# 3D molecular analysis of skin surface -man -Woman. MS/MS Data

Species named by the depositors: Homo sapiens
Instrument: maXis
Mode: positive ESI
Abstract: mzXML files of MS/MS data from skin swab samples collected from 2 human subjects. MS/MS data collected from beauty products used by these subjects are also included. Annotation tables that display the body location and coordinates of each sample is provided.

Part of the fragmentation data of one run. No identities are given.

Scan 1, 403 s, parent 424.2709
107.9644	24
135.0037	26
165.0897	20
176.9910	38
190.0355	27
214.2530	29
214.9176	24
215.0664	26
380.9080	22
384.9615	31
385.1724	29
395.0804	38
405.2584	26
406.3326	22
421.2628	24
422.2531	24
422.3921	30
424.2685	100

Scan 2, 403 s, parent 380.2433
105.9927	19
111.0837	17
151.0069	13
193.0731	18
264.9248	14
273.1954	17
309.2053	13
321.1164	14
341.1670	12
344.9927	13
347.1545	16
352.2449	17
358.2116	15
363.2570	12
363.3177	13
372.2470	15
377.7379	14
380.2484	100

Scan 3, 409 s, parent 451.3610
133.0870	44
283.1716	71
321.1986	49
365.1142	45
369.1556	40
371.2000	42
375.3365	53
382.6541	51
385.1818	43
389.8182	47
403.3102	53
407.3466	100
411.1322	49
427.2442	89
427.9808	58
431.3217	40
449.2325	47
449.3844	42

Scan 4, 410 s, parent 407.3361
135.0038	22
151.1000	23
170.1987	20
177.1237	24
181.0701	19
214.2271	23
221.1419	23
239.1646	24
240.1510	20
257.2475	26
270.9672	22
303.1959	20
346.1917	21
393.7491	26
401.3587	26
405.2749	28
405.3030	21
407.3306	100

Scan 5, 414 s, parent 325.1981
116.9862	7
121.8788	10
192.8604	7
232.9650	8
249.2582	5
254.0911	10
267.2003	10
269.1308	16
285.2806	13
286.2807	9
296.3468	9
296.7237	6
303.7052	8
307.2561	6
320.6995	10
323.2238	8
323.2488	9
325.1986	100

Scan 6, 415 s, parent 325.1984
107.0896	12
233.0744	18
236.9392	9
261.9956	13
265.2555	12
267.1938	13
267.2881	19
276.1570	20
285.2831	35
292.6861	6
300.1233	9
309.2614	17
325.1993	100

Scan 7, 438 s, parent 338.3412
121.1047	28
128.1142	25
135.0048	59
149.1060	33
226.2178	25
227.2237	37
246.9673	37
254.2532	26
268.2653	25
278.2246	31
283.2791	27
296.2958	25
303.3000	23
305.9151	50
317.7952	24
321.3052	87
322.3173	26
338.3396	100

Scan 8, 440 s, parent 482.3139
115.0767	44
133.0804	35
164.9214	48
177.1159	39
202.9457	33
221.1262	59
249.9848	32
309.2095	32
344.8124	40
372.2210	55
392.2899	54
423.2892	49
437.2438	43
441.1011	50
444.0103	38
480.2519	50
480.3478	54
482.3106	100

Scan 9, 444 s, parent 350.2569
130.9997	92
139.0780	81
177.1053	33
229.7662	17
252.1603	100
264.9449	100
267.0218	71
271.2197	19
304.9102	85
311.3019	71
313.2669	73
327.7764	54
331.2947	79
347.7191	85

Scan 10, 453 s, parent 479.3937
128.9602	59
191.0000	58
238.2400	47
254.8914	50
265.1619	63
283.1811	53
283.2657	46
284.2512	50
327.1823	59
329.3056	46
349.2346	65
357.0271	51
368.9038	60
403.2149	47
441.2222	45
443.3187	55
460.3894	60
479.3881	100

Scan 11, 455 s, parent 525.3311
122.1009	29
144.0781	31
207.0566	29
369.9591	51
421.2443	33
455.9169	32
499.2610	31
502.7030	41
508.5697	29
511.2927	41
511.5081	64
511.7068	27
514.7363	77
514.8083	31
514.8655	47
515.2950	39
516.7198	38
525.3258	100

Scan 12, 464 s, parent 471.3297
129.9878	22
137.0063	17
270.9831	15
295.1967	18
347.1655	14
358.9124	13
403.1540	14
413.2522	13
423.1571	18
428.7381	18
429.2491	11
433.2408	20
448.1572	15
455.3512	9
465.2812	16
469.3478	16
469.3942	18
471.3298	100

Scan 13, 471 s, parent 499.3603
107.9663	15
158.0659	18
168.7890	2
263.1139	17
266.8745	15
275.1059	15
329.1817	18
331.0979	15
419.7049	18
437.6875	12
456.3364	16
458.3236	10
460.2511	9
496.2452	15
496.3383	32
497.3185	12
499.3612	100

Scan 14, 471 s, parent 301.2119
121.0233	31
129.0886	27
156.0759	27
171.0274	27
199.9063	6
202.9024	28
212.8657	23
231.0733	28
258.2531	26
287.0719	12
298.8211	13
299.1823	27
301.2115	100

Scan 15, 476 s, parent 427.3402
120.0011	7
173.0789	5
226.9516	5
299.2101	6
319.8123	4
360.9053	7
367.4327	5
380.3099	4
388.2516	4
398.8702	5
408.8189	6
412.3954	4
415.7561	4
422.2609	4
425.2880	5
425.3208	10
425.7682	5
427.3381	100

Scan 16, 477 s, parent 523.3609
216.9848	19
305.9665	17
322.8585	20
337.1760	15
354.0245	17
407.8217	16
412.8966	17
486.3308	16
495.1866	15
498.9931	17
499.3048	31
499.9646	36
509.3541	17
521.3081	24
521.3470	19
521.3895	17
521.8107	17
523.3577	100

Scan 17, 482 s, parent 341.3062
123.1208	19
177.1764	9
237.2240	14
286.9745	7
299.2241	20
329.3447	24
339.2402	18
339.3029	22
341.3077	100

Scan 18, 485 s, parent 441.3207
94.9822	14
135.0659	18
149.1298	16
160.0535	14
192.1975	17
266.1567	9
313.1961	13
341.2475	15
342.2407	10
344.2979	13
381.2922	11
382.3031	14
438.2707	18
439.1681	18
439.2209	10
439.3332	14
439.3711	11
441.3146	100

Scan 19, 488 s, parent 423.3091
217.1987	11
240.8169	15
264.1802	14
272.1568	8
273.8994	7
309.1315	10
309.9156	9
316.2142	9
323.2197	12
357.2290	11
359.0554	11
381.1795	11
384.1885	11
385.1837	9
385.2501	9
421.1575	9
421.3127	14
423.3075	100

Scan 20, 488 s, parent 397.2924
131.0059	20
168.9520	12
216.1268	10
267.7074	7
323.2161	14
325.2943	16
327.9267	10
331.1777	10
339.9915	11
352.7825	17
356.6726	18
357.0974	15
378.3449	13
395.1986	13
395.2659	12
395.3579	27
397.2924	100

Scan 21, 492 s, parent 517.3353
184.8915	10
186.1518	15
227.1246	9
249.1444	13
288.0063	13
311.2891	13
380.0068	12
405.8386	11
459.3761	10
471.4903	11
499.3842	10
506.3401	13
508.8103	11
514.3099	12
514.8561	11
515.1541	13
515.3535	47
517.3294	100

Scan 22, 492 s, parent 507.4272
129.0546	98
165.0868	73
191.9546	74
208.9240	86
254.1443	76
265.2353	96
267.2776	86
311.2865	92
323.9209	80
353.1597	63
391.2130	78
417.8152	65
437.2336	100
438.2660	69
439.1705	73
459.2140	67
504.3300	82
507.4284	90

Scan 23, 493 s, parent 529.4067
177.1072	5
203.1008	4
226.2589	4
226.9418	4
228.1124	5
240.8229	4
305.9905	5
332.9433	4
346.0685	4
384.0322	4
442.8688	5
486.8658	5
494.4160	5
510.3905	4
527.3292	4
527.3749	5
527.4337	4
529.4070	100

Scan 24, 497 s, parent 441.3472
131.0880	67
134.1171	75
158.9678	84
239.9900	58
288.9190	73
316.1786	56
323.2195	58
325.2152	80
325.3014	60
326.2100	60
373.2223	82
382.8206	69
387.1230	69
418.2467	71
436.8178	100
439.2291	76
439.2583	67
439.4961	76

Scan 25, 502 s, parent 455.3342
107.0915	5
134.9989	7
141.1691	7
177.1152	7
191.1864	6
197.2258	9
234.2238	6
283.1343	7
284.3275	8
323.9106	5
373.8301	5
378.8445	8
388.2634	5
412.1524	5
412.7713	7
416.1782	5
453.8025	7
455.3350	100

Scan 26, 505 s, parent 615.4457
254.1413	22
288.0032	17
308.7607	18
329.2429	100
329.8428	16
351.2144	20
377.2271	17
380.2787	24
439.2668	19
461.2806	18
483.2697	31
520.3025	18
565.9091	18
609.4158	18
611.3239	20
613.3246	24
613.3609	19
615.4457	50

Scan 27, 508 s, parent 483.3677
199.0997	11
245.0814	11
250.8971	11
267.9875	11
293.6940	10
315.0016	9
323.2196	10
329.1168	11
342.7820	10
360.2100	12
372.9110	9
414.2520	8
437.5294	8
441.2959	8
460.1615	13
480.8478	9
481.2611	54
483.3690	100

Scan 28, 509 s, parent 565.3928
160.9685	18
226.9568	26
232.1209	20
249.9209	18
265.1603	18
276.1570	21
320.6810	22
333.1794	19
417.7625	29
439.2608	30
484.2001	18
494.8497	22
525.9091	21
554.9755	24
562.3536	62
562.8610	34
563.3624	57
565.3894	100

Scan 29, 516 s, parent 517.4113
93.0662	27
111.0479	25
141.1643	23
183.9755	34
184.8943	25
187.0960	100
188.1094	31
189.1146	30
221.1489	23
226.9538	24
245.1436	23
255.2671	66
309.9960	23
313.3069	39
364.8965	34
382.8399	23
478.0807	24
497.2207	30

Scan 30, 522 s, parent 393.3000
149.0234	33
173.1288	14
182.9032	13
209.8602	17
226.9542	11
260.0665	15
269.2401	15
284.3177	18
286.8565	22
288.9295	23
309.9860	21
329.1821	19
329.2435	11
345.2440	22
371.6944	20
374.2191	15
391.1990	19
393.2988	100

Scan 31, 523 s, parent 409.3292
136.8968	8
143.9536	8
153.0924	9
178.9047	10
267.8704	9
270.9778	9
309.1945	6
317.2271	8
343.2133	7
351.8004	7
360.3235	7
367.3947	7
371.1611	13
388.0008	9
391.8002	9
404.7776	6
406.7215	14
409.3301	100

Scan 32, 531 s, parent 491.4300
108.8657	49
124.8447	40
129.9925	35
133.0893	39
135.0061	38
154.9868	38
270.9801	40
306.9005	35
355.9558	37
422.9406	44
425.9414	41
451.3570	91
452.3528	66
453.2100	36
488.3303	55
488.8581	47
489.3462	40
491.4310	100

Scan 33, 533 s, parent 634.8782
158.9668	31
175.9390	31
194.9967	38
211.0987	35
226.9521	76
295.0258	46
341.9429	31
358.1438	38
362.9309	100
430.9182	71
498.9026	58
565.1295	31
567.8996	31
573.0895	38
595.7454	31
610.9802	36
631.4387	37
632.9234	36

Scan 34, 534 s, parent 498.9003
187.0630	52
226.9510	100
233.0593	55
268.0989	57
337.2461	53
362.9332	78
363.9387	49
375.0785	46
414.2166	50
423.8784	49
430.9199	46
432.1943	48
461.2304	51
492.5035	44
496.2554	51
496.3098	63
496.8584	44
497.3198	52

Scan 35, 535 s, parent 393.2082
135.1172	7
149.0233	9
226.9516	11
253.7394	9
259.9194	11
279.1613	8
290.9936	8
295.1973	9
305.9116	10
306.8988	7
318.2210	10
321.1669	11
331.1714	7
344.0257	10
391.1673	8
391.2027	16
391.2384	9
393.2100	100

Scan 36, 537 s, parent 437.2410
216.9209	14
254.8978	27
261.1142	30
288.9234	39
353.8945	16
355.7611	6
367.2813	17
368.8427	23
371.1698	26
372.1711	24
381.3245	14
389.1786	23
416.9551	26
431.1611	9
432.9686	20
435.2148	30
437.2418	100

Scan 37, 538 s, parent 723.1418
132.9932	22
226.9503	20
271.0232	18
323.2316	17
331.1753	19
389.2063	18
402.9514	18
450.9825	19
520.0549	20
566.9058	17
578.8360	21
694.0982	18
714.1410	27
717.0953	22
720.9476	20
721.4550	18
721.5239	29
723.1414	100

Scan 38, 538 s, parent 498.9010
140.9900	22
158.9609	23
208.9768	19
226.9514	100
261.1401	22
272.1775	20
275.8997	26
289.7223	25
318.8854	21
320.8605	24
362.9291	46
395.1803	20
407.0399	29
422.2787	17
458.9519	21
495.8861	21
496.8414	21
497.3315	27

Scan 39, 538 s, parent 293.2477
95.0524	33
98.0595	33
144.1786	11
158.9651	59
160.1376	100
161.1398	34
162.1326	22
162.9088	22
163.1451	5
189.1675	29
225.9098	12
226.9509	47
268.6991	31
273.2206	31
291.1602	29
291.1873	28

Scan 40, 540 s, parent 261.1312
76.9949	9
105.0304	1
107.0878	11
128.9897	5
149.9578	5
162.9242	11
177.9592	3
180.8884	9
207.1171	11
208.1407	9
211.8952	7
226.9580	8
243.8754	7
250.8920	10
259.0896	11
259.1139	6
259.1696	13
261.1318	100

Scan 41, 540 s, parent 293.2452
90.9766	10
109.0550	18
120.0081	22
142.1194	13
151.0368	13
158.1219	16
158.9658	16
160.1370	90
160.1625	4
161.0729	17
161.1371	17
176.0188	16
226.9552	33
251.0401	15
273.2161	25
274.2202	12
291.2317	12
293.2481	100

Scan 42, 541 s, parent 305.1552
120.9953	11
128.8383	11
170.9682	13
171.0671	10
219.8173	15
220.0446	14
220.8541	13
257.0308	14
276.1609	12
303.1066	13
303.1425	13
305.1561	100

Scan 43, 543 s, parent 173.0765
107.9688	8
121.0304	5
138.9795	8
171.0619	7
171.1556	9
173.0795	100

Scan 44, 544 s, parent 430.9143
120.8882	27
135.0434	29
158.9613	63
192.1514	29
224.9389	27
226.9524	100
241.0959	30
294.9409	44
309.2727	26
311.2988	25
362.1969	35
362.2386	28
362.9266	50
364.1422	26
397.2440	27
428.2968	29
429.2505	27
429.3742	26

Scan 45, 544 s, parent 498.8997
158.9635	20
163.9417	18
177.0021	22
226.9039	15
226.9514	100
282.8977	19
294.9447	18
320.8642	19
332.9558	17
362.9265	27
369.8219	24
388.8414	16
406.9036	22
451.2982	22
463.2805	39
496.3211	16
496.8332	17
497.3826	17

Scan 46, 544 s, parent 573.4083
112.0741	30
213.0757	27
283.1119	37
315.1584	32
317.1762	28
317.2004	31
318.1769	31
363.1557	31
451.2264	37
508.2744	31
518.9303	31
526.8109	43
529.3259	37
538.3461	31
542.3427	34
570.0515	31
571.4598	100
573.4003	89

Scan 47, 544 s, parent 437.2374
155.0020	3
246.9207	10
252.8783	11
270.3162	6
271.8757	9
285.3058	3
321.2029	11
321.8880	11
349.1307	12
350.9214	3
356.1819	11
371.1701	11
380.1018	13
421.2858	9
424.9040	11
435.2409	9
435.2699	10
437.2357	100

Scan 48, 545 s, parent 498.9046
120.9996	9
158.9622	11
226.9516	100
227.9480	9
228.9555	8
245.1040	9
294.9444	8
305.2090	10
320.8699	10
346.9068	10
389.1863	9
408.3293	10
430.9235	12
476.4089	15
481.4074	10
495.8479	12
496.3305	25
497.2347	9

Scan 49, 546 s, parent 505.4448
111.1176	66
113.1340	62
141.1625	76
197.2324	71
221.0995	74
233.1781	76
252.8750	68
255.2649	63
256.1574	71
256.2720	66
269.9660	65
313.3040	62
371.1507	62
372.1865	85
372.3439	72
481.0633	76
503.3334	79
505.4377	100

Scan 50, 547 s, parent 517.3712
158.9709	40
178.1050	48
226.9525	39
242.2216	44
264.9870	41
333.1226	35
380.8157	36
402.0251	38
427.8291	44
447.9057	43
451.9534	43
459.1947	41
470.2963	37
476.3005	41
505.7202	37
515.3511	74
515.4146	39
517.3673	100

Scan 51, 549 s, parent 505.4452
95.0892	18
111.1280	19
117.0918	52
125.1340	17
141.1656	51
175.1397	26
197.2275	82
242.0915	17
251.1916	19
255.2691	100
256.2735	41
313.3089	97
321.8663	20
409.2950	17
424.9610	18
450.7358	19
503.1592	17
505.4494	21

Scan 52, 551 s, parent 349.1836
162.0666	13
218.1740	11
250.9987	16
280.0263	15
297.7257	5
307.0367	7
321.9482	11
346.9067	7
347.1278	17
347.1715	15
347.2514	11
349.1811	100

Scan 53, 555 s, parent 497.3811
140.0769	16
158.9633	13
213.0172	18
226.8706	14
226.9525	100
329.1176	11
338.9878	15
346.7881	14
362.9333	33
363.9290	14
366.1265	13
403.9581	13
430.9129	17
465.2305	13
472.7717	14
494.2273	12
494.5583	14
495.3844	15

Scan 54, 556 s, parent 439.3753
134.9992	6
228.9945	5
248.7653	5
258.2953	5
259.2684	7
270.9868	5
271.9834	7
275.0741	5
293.9778	4
313.9543	5
357.1508	5
371.1579	10
373.9001	5
393.0268	6
422.3721	5
435.1197	4
437.2368	35
439.3756	100

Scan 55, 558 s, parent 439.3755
188.0386	10
201.8104	9
213.1886	12
287.7912	8
288.9266	12
355.9786	10
356.1814	7
371.1591	18
372.1747	9
373.1696	7
381.1455	10
397.6679	11
407.2305	14
410.4550	12
411.2939	8
436.3036	11
437.2348	48
439.3745	100

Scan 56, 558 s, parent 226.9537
90.9821	50
119.0681	56
121.0915	61
132.9678	49
137.8439	63
141.9863	34
145.9554	72
158.9661	100
185.1232	59
188.0141	32
198.1047	42

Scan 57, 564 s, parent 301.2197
139.9662	17
148.0991	18
167.9915	22
173.0426	15
174.0938	23
184.1083	22
184.8891	19
197.2457	18
252.8683	19
260.9362	21
263.1144	23
269.1620	19
278.0783	17
282.2616	21
299.1520	25
299.2278	16
299.3483	21
301.2174	100

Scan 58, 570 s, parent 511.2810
134.9948	33
142.9396	100
204.9521	42
226.9519	31
242.9191	40
243.9374	37
265.9695	43
268.9614	32
274.7904	41
308.8949	40
332.9703	31
469.3908	31
507.8079	31
508.2161	31
508.3013	31
509.2618	32
509.3067	48
511.2826	60

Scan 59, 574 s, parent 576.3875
106.9249	41
152.1314	41
220.9372	41
261.9472	48
267.1191	67
270.9881	64
293.1765	60
325.1585	100
354.0437	43
437.8713	61
507.1253	55
507.3001	49
507.9143	38
565.2050	54
569.6130	41
573.1566	44
573.3945	54
574.4506	42

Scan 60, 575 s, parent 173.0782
107.9644	6
130.0401	8
132.1087	8
158.9732	4
159.0936	8
160.0941	7
173.0788	100

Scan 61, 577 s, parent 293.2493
86.9453	2
90.0884	4
140.1050	16
141.1480	23
150.9898	13
158.1187	14
158.9666	54
160.1040	19
160.1337	100
223.0799	19
226.1572	20
226.9474	40
248.1346	15
262.9432	17
273.2199	38
274.2214	16
279.0545	19
279.1908	15

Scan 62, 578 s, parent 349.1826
160.1315	10
163.2131	12
212.7611	17
213.0128	13
214.9844	9
242.2393	13
262.9395	11
264.9665	10
281.9100	9
299.2718	10
315.7719	9
318.1631	12
339.3349	14
347.0902	9
347.1379	17
347.2096	12
347.2467	10
349.1828	100

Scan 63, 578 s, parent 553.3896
135.0035	13
184.8889	14
195.1271	17
215.0821	13
216.9265	13
271.0024	13
288.9189	14
368.3332	19
421.9008	13
486.9055	16
488.8701	14
521.9285	15
524.3588	14
550.6253	94
551.2318	13
551.3575	100
551.6277	73
551.8252	14

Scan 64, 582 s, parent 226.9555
89.0919	14
117.9153	17
119.9595	15
131.0036	16
140.9988	16
143.9592	26
145.9562	14
158.9649	100
164.9257	18
168.0916	23
170.0995	15
183.0966	17
202.0274	14
207.8210	17
212.1229	17
225.1079	18
225.1378	18

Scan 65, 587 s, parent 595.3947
127.0436	52
221.1277	46
226.9603	48
252.8794	100
264.9561	48
282.9794	49
320.8726	55
362.9230	95
369.2379	57
373.2251	58
460.8733	57
475.9458	57
499.2048	51
526.2775	76
583.8216	59
592.3239	51
592.6678	49
593.3476	86

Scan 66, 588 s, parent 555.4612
171.1414	22
226.9460	34
239.1488	17
264.8949	14
265.9647	16
286.9501	18
301.6962	16
322.1075	16
352.8922	14
354.0945	17
389.0668	14
405.8503	23
471.7449	22
516.9075	14
522.2551	15
552.3575	26
553.3634	17
555.4624	100

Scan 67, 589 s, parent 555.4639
129.9900	9
181.8708	10
226.9445	8
270.9698	8
285.9162	8
288.9291	10
298.3461	7
412.3864	9
421.9370	8
465.2414	8
485.3166	8
488.2097	11
509.5192	8
518.3199	9
552.6498	8
553.2885	7
553.3868	15
555.4612	100

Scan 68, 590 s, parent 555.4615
217.0958	12
226.9537	12
232.8915	10
301.2162	12
339.0342	10
348.2891	15
352.9003	20
355.9998	11
402.9933	15
420.8916	11
467.2267	10
487.0808	10
542.0245	13
552.2877	10
552.3469	21
553.3810	26
553.8748	14
555.4584	100

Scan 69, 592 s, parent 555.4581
135.0103	22
184.8942	21
267.0596	19
270.9773	23
298.3360	23
352.8956	21
372.0620	21
420.8916	20
423.0949	17
462.7001	19
471.2137	20
482.9746	21
526.9041	17
550.8437	21
552.3696	19
552.6401	17
553.3732	17
555.4604	100

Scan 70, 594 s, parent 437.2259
184.8890	69
200.8358	56
228.9638	56
285.1702	74
304.1105	100
320.8629	89
357.1575	51
367.7073	84
368.0508	66
370.8083	61
371.1586	80
372.1621	97
372.3579	56
390.1514	82
392.1545	49
434.8074	52
435.2246	85
435.7207	72

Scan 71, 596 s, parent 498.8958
129.9969	13
158.9672	13
183.0458	12
210.1226	15
226.9512	100
227.9578	12
228.9520	10
230.9223	10
265.9719	13
294.9439	10
362.9246	37
430.9081	18
463.2790	9
496.3128	15
496.3566	11
496.8266	13
497.2385	10
497.2968	13

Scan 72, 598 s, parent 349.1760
122.1007	20
153.1737	73
184.8216	39
184.9921	28
185.1599	70
188.8496	56
232.8616	100
289.9350	86
307.2591	69
331.2650	50
344.8560	69
347.1432	64
347.2657	52

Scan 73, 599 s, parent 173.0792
102.9017	9
132.0056	9
158.1211	9
160.1115	8
173.0798	100

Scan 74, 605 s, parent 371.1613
150.0105	19
202.0471	18
216.9199	17
226.9536	22
268.2579	25
288.9187	20
295.7022	23
301.2121	18
329.2369	34
329.2582	18
333.9095	19
368.3634	21
368.4203	65
369.2232	17
369.2963	24
369.3827	35
369.4300	32
371.1650	100

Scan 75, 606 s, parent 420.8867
150.0203	24
150.9430	15
150.9772	28
216.9196	5
218.9321	24
226.9526	33
285.9904	19
288.9119	17
294.9294	23
341.2029	13
353.2531	17
379.1809	20
419.1461	18
419.1950	22
419.2470	100
419.3580	15
